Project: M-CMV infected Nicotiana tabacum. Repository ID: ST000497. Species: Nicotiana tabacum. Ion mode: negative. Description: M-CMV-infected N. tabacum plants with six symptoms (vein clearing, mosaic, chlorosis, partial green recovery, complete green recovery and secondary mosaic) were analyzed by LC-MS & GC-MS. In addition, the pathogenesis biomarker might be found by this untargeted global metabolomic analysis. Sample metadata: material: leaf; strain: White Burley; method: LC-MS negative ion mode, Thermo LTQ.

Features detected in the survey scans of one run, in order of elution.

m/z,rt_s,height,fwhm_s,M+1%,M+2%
330.3,237,5.4e2,5,-,-
697.3,237,5.1e2,8,-,-
294.1,238,1.7e3,2,-,-
329.2,238,1.3e3,3,-,-
440.6,238,7.7e2,3,-,-
549.2,238,7.7e2,1,-,-
493.4,238,5.8e2,12,-,-
394.3,238,5.7e2,3,-,-
517.3,239,3.7e3,2,33,-
373.0,239,1.5e3,3,41,-
577.3,239,5.9e2,7,-,-
535.6,239,5.4e2,2,-,-
863.2,239,5.2e2,2,-,-
819.3,239,3.6e3,2,53,-
841.5,239,7.1e2,5,-,-
536.4,239,5.7e2,10,-,-
489.3,240,1.7e3,2,-,-
469.2,240,1.1e3,3,-,-
849.3,240,9.6e2,2,62,-
354.3,240,5.6e2,18,-,-
479.4,240,5.6e2,14,-,-
458.2,240,5.5e2,13,-,-
888.7,240,4.7e3,3,-,-
805.3,240,2.5e3,2,46,-
425.3,240,1.1e3,5,-,-
634.5,240,1.1e3,5,-,-
362.2,240,9.4e2,2,-,-
563.2,240,6.9e2,4,-,-
387.1,240,6.4e2,6,-,-
266.5,240,5.7e2,3,-,-
314.4,241,8.5e2,5,-,-
310.3,241,7.1e2,7,-,-
388.4,241,5.9e2,9,-,-
595.2,241,5.8e2,6,-,-
983.7,241,2.2e3,3,-,-
389.3,241,2.1e3,2,-,-
333.3,241,1.7e3,2,-,-
337.3,241,1.7e3,2,-,-
331.1,241,1.1e3,3,33,-
375.2,241,8.8e2,4,-,-
278.3,241,6.2e2,14,-,-
306.3,241,6.0e2,5,-,-
421.2,241,5.6e2,7,-,-
474.4,242,3.0e3,2,35,-
476.4,242,9.4e2,4,-,-
385.1,242,6.9e2,19,-,-
316.8,242,5.5e2,11,-,-
645.2,242,5.3e2,9,-,-
487.3,242,5.2e2,3,-,-
455.2,242,5.1e2,18,-,-
491.4,242,2.3e3,3,38,-
490.5,242,1.0e3,5,-,-
406.2,242,9.8e2,3,-,-
407.3,242,7.6e2,3,-,-
478.6,242,7.5e2,3,-,-
401.3,242,6.3e2,2,-,-
578.3,242,6.0e2,7,-,-
520.4,242,5.3e2,20,-,-
673.5,243,1.1e3,2,54,-
577.5,243,8.8e2,5,-,-
623.5,243,8.4e2,8,-,-
430.2,243,8.4e2,3,-,-
500.7,243,7.9e2,6,-,-
258.8,243,6.7e2,7,-,-
451.3,243,6.0e2,6,-,-
502.0,243,5.8e2,5,-,-
395.3,243,1.6e3,2,34,-
439.3,243,1.2e3,3,-,-
510.4,243,5.4e2,22,-,-
646.9,243,5.1e2,6,-,-
160.2,244,1.6e3,4,-,-
457.2,244,1.4e3,3,-,-
440.3,244,1.2e3,5,-,-
805.4,244,1.1e3,3,-,-
564.4,244,1.1e3,2,-,-
348.3,244,1.1e3,3,-,-
441.2,244,8.2e2,3,-,-
561.6,244,6.0e2,3,53,-
872.5,244,5.5e2,9,76,-
265.1,244,3.5e3,3,29,-
365.3,244,2.5e3,3,-,-
264.3,244,1.6e3,2,-,-
349.2,244,1.6e3,4,-,-
326.2,244,1.2e3,4,-,-
366.4,244,1.0e3,3,-,-
860.1,244,9.7e2,3,-,-
484.3,244,6.1e2,8,-,-
453.1,244,6.0e2,5,-,-
444.4,244,5.8e2,7,-,-
358.8,244,5.1e2,3,-,-
273.1,245,1.3e3,6,-,-
303.2,245,1.2e3,2,-,-
769.5,245,8.5e2,2,-,-
298.3,245,6.5e2,2,-,-
286.4,245,6.2e2,14,-,-
477.4,245,6.0e2,5,-,-
388.5,245,5.7e2,3,-,-
312.5,245,5.4e2,11,-,-
325.3,245,3.0e3,3,-,-
282.3,245,1.1e3,7,-,-
541.4,245,7.6e2,4,-,-
419.2,245,7.4e2,5,-,-
486.3,245,6.7e2,6,-,-
535.2,245,6.0e2,15,-,-
683.5,245,5.4e2,5,-,-
335.4,246,3.7e3,3,30,-
272.3,246,1.3e3,3,-,-
399.2,246,9.4e2,4,-,-
812.5,246,8.6e2,4,-,-
356.4,246,7.2e2,4,-,-
760.4,246,6.6e2,3,-,-
499.2,246,5.1e2,17,-,-
383.2,246,6.4e2,9,-,-
563.6,246,5.6e2,7,-,-
271.1,247,1.6e3,7,-,-
287.0,247,1.3e3,2,-,-
382.2,247,1.0e3,3,-,-
370.7,247,9.6e2,5,-,-
338.4,247,6.5e2,10,-,-
565.3,247,6.2e2,3,-,-
545.3,247,5.5e2,10,-,-
538.0,247,5.4e2,4,-,-
294.2,247,1.3e3,3,-,-
448.3,247,6.9e2,15,-,-
344.4,247,6.4e2,4,-,-
422.3,247,6.4e2,5,-,-
252.2,247,6.3e2,9,-,-
506.3,247,6.1e2,3,-,-
650.4,247,5.9e2,5,-,-
617.3,247,5.2e2,7,-,-
472.4,248,2.4e3,3,40,-
376.2,248,1.4e3,2,-,-
470.4,248,9.0e2,15,-,-
378.1,248,8.7e2,3,-,-
375.4,248,7.0e2,3,-,-
377.2,248,6.9e2,5,-,-
480.2,248,6.7e2,7,-,-
521.2,248,5.7e2,9,-,-
464.3,248,5.7e2,13,-,-
426.3,248,5.4e2,8,-,-
263.2,248,2.1e3,3,-,-
254.5,248,1.9e3,8,-,-
317.6,248,1.3e3,13,-,-
356.9,248,1.0e3,2,-,-
635.7,248,1.0e3,4,-,-
615.4,248,9.0e2,3,54,-
347.2,248,7.5e2,4,-,-
324.4,248,6.6e2,11,-,-
740.3,248,5.9e2,3,-,-
691.6,248,5.7e2,2,-,-
418.3,248,5.3e2,2,-,-
333.2,248,1.3e3,5,-,-
367.2,248,1.2e3,4,-,-
400.7,248,1.2e3,4,-,-
712.5,248,1.1e3,6,-,-
447.2,248,1.1e3,3,-,-
850.5,248,7.2e2,3,61,-
362.6,248,6.6e2,5,-,-
724.6,248,6.0e2,3,63,-
317.3,249,3.4e3,3,-,-
218.2,249,1.2e3,4,-,-
402.2,249,9.4e2,3,-,-
453.4,249,9.3e2,4,-,-
455.2,249,8.5e2,5,-,-
465.4,249,8.4e2,3,-,-
487.2,249,7.8e2,4,-,-
842.7,249,7.2e2,4,-,-
380.4,249,6.3e2,8,-,-
590.4,249,6.1e2,6,-,-
549.3,249,6.0e2,5,-,-
643.8,249,5.9e2,3,-,-
449.2,249,3.9e3,2,24,-
203.1,249,2.3e3,3,-,-
827.3,249,2.2e3,2,34,-
338.1,249,1.7e3,3,-,-
410.4,249,1.6e3,4,-,-
316.2,249,1.4e3,3,-,-
715.4,249,1.2e3,8,-,-
96.2,249,1.0e3,24,-,-
743.4,249,7.1e2,3,40,-
685.4,249,7.0e2,4,-,-
733.3,249,6.7e2,2,-,-
518.4,249,6.1e2,3,-,-
716.9,249,5.9e2,8,-,-
849.3,249,5.6e2,4,-,-
365.2,250,4.2e3,2,27,-
433.0,250,1.6e3,2,-,-
390.2,250,1.4e3,3,-,-
389.1,250,1.1e3,5,-,-
663.4,250,9.2e2,3,-,-
737.4,250,9.0e2,2,-,-
515.2,250,6.4e2,3,-,-
622.7,250,5.1e2,3,-,-
297.5,250,3.0e3,2,-,-
699.5,250,1.7e3,2,34,-
721.4,250,1.5e3,2,42,-
459.4,250,1.4e3,2,-,-
296.7,250,1.4e3,2,-,-
412.0,250,1.3e3,6,-,-
943.3,250,1.0e3,5,-,-
424.2,250,1.0e3,4,-,-
531.4,250,9.6e2,2,-,-
693.5,250,9.1e2,3,-,-
431.5,250,7.1e2,3,-,-
154.3,251,2.7e3,3,-,-
716.2,251,7.1e2,8,-,-
701.5,251,7.0e2,4,-,-
653.0,251,6.7e2,3,-,-
513.5,251,6.1e2,3,49,-
469.3,251,6.1e2,9,-,-
494.3,251,5.7e2,5,-,-
881.0,251,5.4e2,3,-,-
202.1,251,5.2e2,28,-,-
776.3,251,5.1e2,4,-,-
835.4,251,5.0e2,3,-,-
489.3,251,2.1e3,3,-,-
532.6,251,9.9e2,2,-,-
568.5,251,6.7e2,4,-,-
421.3,251,6.6e2,5,-,-
541.5,251,6.2e2,5,-,-
385.3,251,5.8e2,11,-,-
591.2,251,5.7e2,6,-,-
727.0,251,5.5e2,3,-,-
860.1,251,5.3e2,8,63,-
495.1,251,5.1e2,4,-,-
323.3,252,2.0e3,4,-,-
347.3,252,1.0e3,11,-,-
405.3,252,8.3e2,3,-,-
763.6,252,5.6e2,5,64,-
516.7,252,5.5e2,3,-,-
336.1,252,4.1e3,3,-,-
315.1,252,1.7e3,5,-,-
359.2,252,1.3e3,3,-,-
346.7,252,7.6e2,3,-,-
731.2,252,5.7e2,8,-,-
513.0,252,5.6e2,4,-,-
803.3,253,3.1e3,5,59,-
286.9,253,7.4e2,8,-,-
400.5,253,6.3e2,2,-,-
684.9,253,5.4e2,4,-,-
427.3,253,3.7e3,2,-,-
272.9,253,8.2e2,3,-,-
467.4,253,8.0e2,4,-,-
462.9,253,7.1e2,4,-,-
561.1,253,6.4e2,9,-,-
370.3,253,6.3e2,10,-,-
240.1,253,5.3e2,13,-,-
460.3,253,5.1e2,14,-,-
289.2,253,8.6e2,2,-,-
490.2,253,6.6e2,4,-,-
492.4,253,6.4e2,5,-,-
463.3,253,5.9e2,8,-,-
508.3,253,5.8e2,4,-,-
846.2,254,1.9e3,17,-,-
605.1,254,1.2e3,2,52,-
317.9,254,7.5e2,6,-,-
387.3,254,6.3e2,3,-,-
519.6,254,5.9e2,5,-,-
431.2,254,5.9e2,6,-,-
456.9,254,5.2e2,4,-,-
417.0,254,2.2e3,3,30,-
476.1,254,1.2e3,2,-,-
425.0,254,9.7e2,8,-,-
267.0,254,8.2e2,11,-,-
819.4,254,6.2e2,5,-,-
531.6,254,5.1e2,3,-,-
371.3,255,1.2e3,3,-,-
598.4,255,6.4e2,3,-,-
461.3,255,6.0e2,4,-,-
173.1,255,3.3e3,3,-,-
236.1,255,2.7e3,2,-,-
357.2,255,1.5e3,4,39,-
195.1,255,1.3e3,3,-,-
319.7,255,1.2e3,3,-,-
272.6,255,1.0e3,4,-,-
440.5,255,5.1e2,4,-,-
86.1,256,8.2e2,8,-,-
386.8,256,7.4e2,7,-,-
312.3,256,6.7e2,4,-,-
298.3,256,5.2e2,17,-,-
564.3,256,5.1e2,4,-,-
356.6,256,1.6e3,6,-,-
821.2,256,1.2e3,2,62,-
531.3,256,9.1e2,3,-,-
428.2,256,8.9e2,3,-,-
326.3,256,8.8e2,5,-,-
422.2,256,8.6e2,3,-,-
507.3,256,8.0e2,6,-,-
310.2,256,6.8e2,3,-,-
390.9,256,6.5e2,7,-,-
192.2,256,6.4e2,29,-,-
293.1,256,6.0e2,12,-,-
689.6,256,5.1e2,8,-,-
335.2,257,3.6e3,2,28,-
618.4,257,1.4e3,2,56,-
426.2,257,1.4e3,3,39,-
351.2,257,1.1e3,4,-,-
620.7,257,5.3e2,6,-,-
337.3,257,1.7e3,2,-,-
541.3,257,9.3e2,2,-,-
419.1,257,7.2e2,6,-,-
348.4,258,1.3e3,3,-,-
451.3,258,1.1e3,3,-,-
370.9,258,8.8e2,4,-,-
542.4,258,7.7e2,1,-,-
379.1,258,6.3e2,2,-,-
362.3,258,5.7e2,10,-,-
967.4,258,9.3e2,2,75,-
291.2,258,9.2e2,3,-,-
500.8,258,6.6e2,5,-,-
510.5,258,6.6e2,3,-,-
435.2,258,6.3e2,9,-,-
498.4,259,1.8e3,2,40,-
324.3,259,1.5e3,3,-,-
559.3,259,1.3e3,4,-,-
203.0,259,1.1e3,2,-,-
381.2,259,7.2e2,8,-,-
442.5,259,6.3e2,3,-,-
452.4,259,6.0e2,7,-,-
455.2,259,8.2e2,3,-,-
716.3,259,6.5e2,7,-,-
643.3,259,5.8e2,5,-,-
644.6,259,5.8e2,4,-,-
629.0,259,5.6e2,4,-,-
671.0,259,5.5e2,6,-,-
667.5,259,5.3e2,6,-,-
313.1,260,3.0e3,2,28,-
513.4,260,1.7e3,3,43,-
382.4,260,7.0e2,5,-,-
259.1,260,6.1e2,6,-,-
461.5,260,5.9e2,4,-,-
555.4,260,5.7e2,3,-,-
373.3,260,3.8e3,2,22,-
471.0,260,3.6e3,3,30,-
273.0,260,3.4e3,2,20,-
338.3,260,8.5e2,3,-,-
588.2,260,5.3e2,3,-,-
383.0,261,1.3e3,3,-,-
392.6,261,6.9e2,5,-,-
387.2,261,6.4e2,5,-,-
581.3,261,5.5e2,8,-,-
607.2,261,5.4e2,18,-,-
462.5,261,5.3e2,8,-,-
571.3,261,5.2e2,6,-,-
585.0,261,5.7e2,3,-,-
687.3,261,5.2e2,7,-,-
445.4,262,1.1e3,3,43,-
835.4,262,9.0e2,3,75,-
699.4,262,6.4e2,7,-,-
349.2,262,3.9e3,2,-,-
371.2,262,3.3e3,2,-,-
647.5,262,6.2e2,9,-,-
818.6,262,5.9e2,2,-,-
817.5,262,5.9e2,7,-,-
594.6,262,5.3e2,6,-,-
477.3,262,5.3e2,6,-,-
368.3,263,2.0e3,2,-,-
393.1,263,7.7e2,16,-,-
739.3,263,7.2e2,4,-,-
535.3,263,6.8e2,6,-,-
609.4,263,6.7e2,3,-,-
761.4,263,6.5e2,3,-,-
443.2,263,5.8e2,5,-,-
658.3,263,2.7e3,2,-,-
434.9,263,2.3e3,3,-,-
703.4,263,1.2e3,2,-,-
399.3,263,1.0e3,3,-,-
624.8,263,8.4e2,2,-,-
685.4,263,8.0e2,3,-,-
86.2,263,7.5e2,5,-,-
540.6,263,7.4e2,8,-,-
507.2,263,6.5e2,7,-,-
511.4,263,5.7e2,18,-,-
342.4,263,5.5e2,12,-,-
692.1,263,5.1e2,4,-,-
681.5,264,3.6e3,2,42,-
367.2,264,2.8e3,2,-,-
392.1,264,1.4e3,1,-,-
457.3,264,1.2e3,3,-,-
532.4,264,7.8e2,4,-,-
731.1,264,7.8e2,2,-,-
444.4,264,7.7e2,4,-,-
579.4,264,7.3e2,6,-,-
429.2,264,7.0e2,8,-,-
704.9,264,6.7e2,7,68,-
404.5,264,6.0e2,2,-,-
518.6,264,5.7e2,4,-,-
513.3,264,5.7e2,7,-,-
727.6,264,5.7e2,4,-,-
346.5,264,5.3e2,5,-,-
521.5,264,1.9e3,3,45,-
409.3,264,1.2e3,2,-,-
341.2,264,1.1e3,3,-,-
276.3,264,6.6e2,2,-,-
762.4,264,6.5e2,4,52,-
565.3,264,5.2e2,5,-,-
436.4,264,5.1e2,19,-,-
831.4,264,5.0e2,2,64,-
671.5,265,1.9e3,3,42,-
401.9,265,1.3e3,2,-,-
